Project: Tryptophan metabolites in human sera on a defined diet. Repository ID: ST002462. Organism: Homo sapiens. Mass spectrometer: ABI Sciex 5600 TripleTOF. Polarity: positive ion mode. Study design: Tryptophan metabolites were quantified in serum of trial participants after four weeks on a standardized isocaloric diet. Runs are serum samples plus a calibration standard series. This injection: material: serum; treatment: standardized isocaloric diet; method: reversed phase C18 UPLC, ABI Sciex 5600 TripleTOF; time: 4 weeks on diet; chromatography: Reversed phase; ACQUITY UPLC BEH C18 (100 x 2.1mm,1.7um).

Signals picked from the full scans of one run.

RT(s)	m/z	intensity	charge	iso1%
520	336.086	2.9e2	-	-
520	220.206	2.7e2	-	-
520	83.092	2.1e2	-	-
520	308.110	1.7e2	-	-
520	305.199	1.5e2	-	-
520	79.060	9.1e1	-	-
520	144.080	8.8e1	-	-
520	296.194	7.9e1	-	-
522	236.193	2.3e2	-	-
522	135.130	1.4e2	-	-
525	313.201	9.5e2	-	-
525	273.202	7.2e2	-	-
525	139.125	6.1e2	-	-
525	127.123	5.7e2	-	-
525	147.131	4.2e2	-	-
525	375.284	3.3e2	-	-
525	121.112	2.7e2	-	-
525	95.093	2.5e2	-	-
525	81.076	1.9e2	-	-
527	225.137	8.1e2	-	-
527	225.175	2.1e2	-	-
527	221.102	1.6e2	-	-
527	218.137	1.5e2	-	-
527	158.134	1.3e2	-	-
527	353.295	1.2e2	-	-
527	339.312	6.6e1	-	-
529	97.109	1.1e3	-	-
529	295.187	7.6e2	-	-
529	153.106	6.1e2	-	-
529	107.095	4.4e2	-	-
529	135.093	4.1e2	-	-
529	143.121	3.5e2	-	-
529	193.144	3.3e2	-	-
529	237.137	2.9e2	-	-
529	182.980	7.2e1	-	-
534	271.236	8.1e2	1	28
534	203.073	4.4e2	-	-
534	359.218	2.5e2	-	-
534	170.136	1.9e2	-	-
534	118.948	6.5e1	-	-
538	314.272	1.1e3	-	-
538	128.963	5.7e2	-	-
538	172.152	5.5e2	-	-
538	97.962	2.6e2	-	-
538	234.009	1.2e2	-	-
538	132.016	9.9e1	-	-
538	249.140	9.3e1	-	-
538	163.092	6.4e1	-	-
541	190.955	3.3e2	-	-
541	131.981	2.9e2	-	-
541	191.958	2.5e2	-	-
541	100.084	2.2e2	-	-
541	123.065	2.1e2	-	-
541	151.091	2.0e2	-	-
541	181.105	1.9e2	-	-
541	99.957	1.2e2	-	-
541	93.078	1.1e2	-	-
541	138.001	1.1e2	-	-
541	132.973	9.4e1	-	-
541	158.099	8.9e1	-	-
541	111.972	8.6e1	-	-
541	131.131	6.8e1	-	-
541	113.117	6.5e1	-	-
543	139.125	7.5e2	-	-
543	240.185	7.4e2	-	-
543	55.012	2.9e2	-	-
543	95.093	2.9e2	-	-
543	84.003	2.8e2	-	-
543	121.112	2.1e2	-	-
543	81.076	1.8e2	-	-
543	351.350	1.1e2	-	-
543	355.156	1.1e2	-	-
543	68.998	8.1e1	-	-
543	171.097	8.0e1	-	-
545	165.145	7.7e2	-	-
545	147.132	7.4e2	-	-
545	419.316	7.4e2	-	-
545	352.356	6.4e2	-	-
545	253.171	6.1e2	-	-
545	389.262	5.8e2	-	-
545	195.934	5.4e2	-	-
545	335.167	4.7e2	-	-
545	213.174	4.6e2	-	-
545	293.172	4.2e2	-	-
545	136.075	4.0e2	-	-
545	100.965	3.9e2	-	-
545	279.153	3.8e2	-	-
545	297.206	3.4e2	-	-
545	124.098	2.8e2	-	-
545	85.071	2.4e2	-	-
545	149.108	2.2e2	-	-
545	114.102	2.1e2	-	-
545	197.937	2.1e2	-	-
545	163.129	2.0e2	-	-
545	333.186	1.7e2	-	-
545	101.972	1.7e2	-	-
545	275.923	1.5e2	-	-
545	197.138	1.4e2	-	-
545	102.100	1.4e2	-	-
545	123.128	1.2e2	-	-
545	109.075	1.2e2	-	-
545	84.952	1.1e2	-	-
545	331.250	1.1e2	-	-
545	121.040	1.0e2	-	-
545	103.965	1.0e2	-	-
545	201.031	1.0e2	-	-
545	105.079	9.7e1	-	-
545	116.082	9.5e1	-	-
545	155.099	8.8e1	-	-
545	107.960	8.4e1	-	-
545	101.949	8.0e1	-	-
545	111.126	7.4e1	-	-
545	185.005	6.5e1	-	-
547	237.177	3.8e2	-	-
547	55.937	3.3e2	-	-
547	325.203	1.4e2	-	-
547	303.922	1.1e2	-	-
547	53.847	1.1e2	-	-
547	359.250	1.0e2	-	-
547	115.950	9.9e1	-	-
547	270.312	9.1e1	-	-
547	83.946	7.6e1	-	-
547	275.196	7.4e1	-	-
547	102.963	7.3e1	-	-
547	218.953	6.4e1	-	-
552	119.097	8.2e2	-	-
552	120.094	1.7e2	-	-
552	235.123	1.4e2	-	-
552	252.131	1.2e2	-	-
552	336.171	9.1e1	-	-
552	116.985	8.8e1	-	-
557	208.153	8.9e1	-	-
561	273.202	9.6e2	-	-
561	255.189	5.6e2	-	-
561	195.159	4.1e2	-	-
561	177.146	2.1e2	-	-
561	281.170	1.9e2	-	-
561	123.093	1.4e2	-	-
561	125.976	1.3e2	-	-
561	355.157	6.7e1	-	-
564	369.323	6.5e2	-	-
564	172.995	2.6e2	-	-
564	67.033	7.6e1	-	-
564	123.128	7.4e1	-	-
566	315.268	9.3e2	-	-
566	87.051	6.0e2	-	-
566	183.123	5.9e2	-	-
566	352.290	5.4e2	-	-
566	241.171	5.4e2	1	23
566	293.230	2.6e2	-	-
566	339.309	2.3e2	-	-
566	135.093	2.0e2	-	-
566	305.194	1.8e2	-	-
566	213.137	1.4e2	-	-
566	171.016	1.3e2	-	-
566	155.017	9.7e1	-	-
566	241.134	9.4e1	-	-
566	172.010	8.7e1	-	-
566	167.088	8.5e1	-	-
568	98.970	8.9e2	-	-
568	115.974	6.3e2	-	-
568	292.224	6.1e2	-	-
568	315.217	5.2e2	-	-
568	341.236	5.2e2	-	-
568	391.334	4.8e2	-	-
568	114.982	4.8e2	-	-
568	313.186	4.2e2	-	-
568	239.118	4.2e2	-	-
568	208.968	4.1e2	-	-
568	383.347	3.8e2	-	-
568	302.177	3.8e2	-	-
568	163.127	2.8e2	-	-
568	199.119	2.7e2	-	-
568	153.144	2.6e2	-	-
568	301.181	2.4e2	-	-
568	413.320	2.4e2	-	-
568	235.158	2.2e2	-	-
568	129.066	2.2e2	-	-
568	140.082	2.2e2	-	-
568	132.079	2.2e2	-	-
568	275.923	1.9e2	-	-
568	171.165	1.9e2	-	-
568	199.156	1.8e2	-	-
568	138.993	1.8e2	-	-
568	133.943	1.7e2	-	-
568	165.108	1.7e2	-	-
568	208.156	1.7e2	-	-
568	221.178	1.7e2	-	-
568	291.196	1.7e2	-	-
568	170.135	1.6e2	-	-
568	176.991	1.5e2	-	-
568	199.192	1.5e2	-	-
568	262.888	1.5e2	-	-
568	225.986	1.5e2	-	-
568	140.001	1.4e2	-	-
568	169.105	1.3e2	-	-
568	126.067	1.3e2	-	-
568	99.052	1.3e2	-	-
568	237.177	1.2e2	-	-
568	311.188	1.2e2	-	-
568	163.093	1.2e2	-	-
568	101.951	1.2e2	-	-
568	177.111	1.2e2	-	-
568	137.110	1.1e2	-	-
568	160.973	1.0e2	-	-
568	87.951	1.0e2	-	-
568	123.111	1.0e2	-	-
568	135.959	1.0e2	-	-
568	217.886	1.0e2	-	-
568	110.019	9.2e1	-	-
568	98.068	8.7e1	-	-
568	178.144	8.4e1	-	-
568	100.940	7.3e1	-	-
570	69.998	3.4e2	-	-
570	270.239	2.7e2	-	-
570	86.066	7.8e1	-	-
573	186.004	1.7e2	-	-
573	110.971	1.7e2	-	-
573	233.141	9.7e1	-	-
575	283.224	4.4e2	-	-
575	232.163	3.2e2	-	-
575	197.142	9.9e1	-	-
575	348.257	9.7e1	-	-
575	162.014	7.5e1	-	-
580	155.123	4.2e2	-	-
580	234.172	1.5e2	-	-
582	225.173	8.1e2	-	-
582	350.275	3.2e2	-	-
582	111.091	2.8e2	-	-
582	369.198	1.3e2	-	-
582	141.082	9.3e1	-	-
582	224.098	7.9e1	-	-
584	315.174	6.4e2	1	29
584	302.176	3.4e2	-	-
584	265.172	3.1e2	-	-
584	195.141	1.7e2	-	-
584	275.197	7.8e1	-	-
587	328.289	7.7e2	-	-
587	269.168	6.2e2	-	-
587	349.280	3.2e2	-	-
587	237.139	3.0e2	-	-
587	353.235	2.8e2	-	-
587	235.197	2.7e2	-	-
587	301.111	2.6e2	-	-
587	221.179	1.7e2	-	-
587	141.001	1.6e2	-	-
587	270.313	1.6e2	-	-
587	209.106	1.4e2	-	-
587	355.114	1.4e2	-	-
587	203.075	1.3e2	-	-
587	393.345	1.3e2	-	-
587	116.982	1.2e2	-	-
587	336.170	1.1e2	-	-
587	367.345	1.0e2	-	-
587	141.107	1.0e2	-	-
587	144.011	8.7e1	-	-
587	107.960	8.5e1	-	-
587	115.950	8.4e1	-	-
587	226.207	7.7e1	-	-
587	158.019	7.6e1	-	-
589	285.202	6.7e2	-	-
589	355.219	4.1e2	-	-
589	213.135	3.5e2	-	-
589	191.127	2.6e2	-	-
589	207.160	2.4e2	-	-
589	263.158	2.0e2	-	-
589	195.123	1.8e2	-	-
589	371.148	1.7e2	-	-
589	339.220	1.3e2	-	-
589	83.945	7.5e1	-	-
589	154.984	7.2e1	-	-
591	430.351	1.7e2	-	-
591	209.139	1.5e2	-	-
591	128.082	1.5e2	-	-
591	228.220	1.0e2	-	-
593	229.170	1.1e3	-	-
593	139.125	5.7e2	-	-
593	369.234	2.9e2	-	-
593	121.112	2.5e2	-	-
593	353.361	1.6e2	-	-
593	367.316	1.3e2	-	-
593	247.158	1.3e2	-	-
593	211.156	1.1e2	-	-
593	144.080	8.2e1	-	-
593	79.005	7.6e1	-	-
596	136.126	2.4e2	-	-
596	161.028	2.3e2	-	-
596	243.913	1.8e2	-	-
596	181.106	1.8e2	-	-
596	241.140	1.6e2	-	-
596	207.125	1.5e2	-	-
596	110.019	1.4e2	-	-
596	303.921	1.4e2	-	-
596	262.887	1.3e2	-	-
596	253.211	1.2e2	-	-
596	105.079	1.1e2	-	-
598	197.175	7.2e2	-	-
598	352.357	4.1e2	-	-
598	179.162	3.7e2	-	-
598	157.139	3.6e2	-	-
598	161.150	3.1e2	-	-
598	209.178	3.1e2	-	-
598	95.093	2.5e2	-	-
598	56.053	2.5e2	-	-
598	309.265	2.2e2	-	-
598	448.364	2.0e2	-	-
598	307.189	1.8e2	-	-
598	392.338	1.3e2	-	-
598	67.033	1.0e2	-	-
598	200.101	7.3e1	-	-
600	125.108	9.4e2	-	-
600	153.106	4.5e2	-	-
600	332.132	4.4e2	-	-
600	205.110	3.8e2	-	-
600	223.158	3.4e2	-	-
600	107.095	3.0e2	-	-
600	380.339	3.0e2	-	-
600	97.109	2.9e2	-	-
600	433.336	2.6e2	-	-
600	140.107	2.2e2	-	-
600	199.118	1.9e2	-	-
600	144.116	1.8e2	-	-
600	137.072	1.8e2	-	-
600	154.110	1.7e2	-	-
600	193.106	1.6e2	-	-
600	167.125	1.6e2	-	-
600	94.072	1.5e2	-	-
600	158.134	1.3e2	-	-
600	186.005	1.2e2	-	-
600	93.078	9.8e1	-	-
600	130.098	7.9e1	-	-
603	153.144	1.2e3	-	-
603	135.130	7.1e2	-	-
603	223.195	6.1e2	-	-
603	315.219	3.7e2	-	-
603	249.140	8.9e1	-	-
603	145.063	8.8e1	-	-
603	206.110	6.7e1	-	-
605	181.143	2.6e2	-	-
605	341.199	2.0e2	-	-
605	158.170	1.5e2	-	-
607	331.249	3.3e2	-	-
607	393.323	3.2e2	-	-
607	97.963	3.0e2	-	-
607	267.154	1.8e2	-	-
607	199.194	8.6e1	-	-
610	329.234	7.9e2	1	13
610	217.130	6.5e2	-	-
610	340.289	6.2e2	-	-
610	355.156	4.5e2	-	-
610	381.203	4.2e2	-	-
610	477.364	2.8e2	-	-
610	261.165	2.8e2	-	-
610	141.002	2.3e2	-	-
610	118.133	2.2e2	-	-
610	147.130	2.0e2	-	-
610	268.137	1.9e2	-	-
610	267.191	1.9e2	-	-
610	116.983	1.8e2	-	-
610	258.919	1.7e2	-	-
610	327.120	1.6e2	-	-
610	104.018	1.5e2	-	-
610	91.512	1.5e2	-	-
610	109.075	1.4e2	-	-
610	90.952	1.2e2	-	-
610	201.097	1.2e2	-	-
610	151.937	1.2e2	-	-
610	186.241	1.1e2	-	-
610	112.088	1.1e2	-	-
610	182.982	1.1e2	-	-
610	161.113	9.8e1	-	-
610	263.160	9.6e1	-	-
610	169.141	9.3e1	-	-
610	163.092	9.1e1	-	-
612	340.214	3.4e2	-	-
612	177.073	8.1e1	-	-
616	125.977	8.9e1	-	-
619	327.219	7.7e2	-	-
619	151.090	4.4e2	-	-
619	248.190	2.4e2	-	-
619	387.284	1.1e2	-	-
619	100.084	8.4e1	-	-
621	273.201	6.2e2	-	-
621	141.973	4.1e2	-	-
621	117.970	3.4e2	-	-
621	220.206	2.5e2	-	-
621	169.103	2.3e2	-	-
621	179.126	2.1e2	-	-
621	345.230	2.0e2	-	-
621	221.142	1.9e2	-	-
621	171.165	1.5e2	-	-
621	115.100	1.4e2	-	-
621	311.270	1.3e2	-	-
621	277.176	1.3e2	-	-
621	110.070	1.2e2	-	-
621	200.095	1.1e2	-	-
621	144.997	8.5e1	-	-
621	123.129	8.3e1	-	-
621	341.233	7.7e1	-	-
623	255.189	9.6e2	1	16
